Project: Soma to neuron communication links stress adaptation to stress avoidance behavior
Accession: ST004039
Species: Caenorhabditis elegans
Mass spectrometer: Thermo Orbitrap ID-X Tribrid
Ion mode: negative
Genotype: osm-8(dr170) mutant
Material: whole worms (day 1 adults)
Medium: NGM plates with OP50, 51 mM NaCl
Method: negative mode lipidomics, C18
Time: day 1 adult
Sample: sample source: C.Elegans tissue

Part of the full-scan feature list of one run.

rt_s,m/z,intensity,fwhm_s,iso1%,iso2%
375,528.229,5.2e4,30,-,-
375,516.229,5.0e4,14,-,-
375,381.241,5.0e4,8,-,-
375,455.337,4.9e4,41,-,-
375,450.197,4.5e4,24,-,-
375,369.228,4.5e4,41,-,-
375,289.992,4.4e4,65,-,-
375,397.259,4.3e4,29,-,-
375,607.297,3.7e4,41,-,-
376,580.339,1.9e5,8,-,-
376,671.521,1.7e5,8,-,-
376,441.253,1.6e5,9,-,-
376,461.144,1.6e5,6,-,-
376,459.224,1.6e5,12,-,-
376,529.273,1.6e5,8,-,-
376,429.213,1.5e5,14,-,-
376,460.145,1.5e5,6,-,-
376,455.145,1.5e5,8,-,-
376,277.129,1.4e5,8,-,-
376,379.252,1.3e5,11,-,-
376,433.244,1.2e5,21,-,-
376,464.349,1.2e5,9,-,-
376,401.327,1.1e5,6,-,-
376,289.093,1.1e5,11,-,-
376,301.093,1.0e5,11,-,-
376,291.145,1.0e5,62,-,-
376,315.108,9.7e4,12,-,-
376,683.475,9.4e4,8,-,-
376,575.307,9.0e4,9,-,-
376,487.291,8.9e4,11,-,-
376,454.193,8.8e4,11,-,-
376,305.124,8.6e4,11,-,-
376,515.286,8.5e4,8,-,-
376,561.292,8.1e4,11,-,-
376,411.202,7.8e4,15,-,-
376,462.243,7.7e4,14,-,-
376,346.159,7.2e4,21,-,-
376,523.276,6.4e4,36,-,-
376,295.228,6.1e4,196,-,-
376,764.487,5.6e4,17,-,-
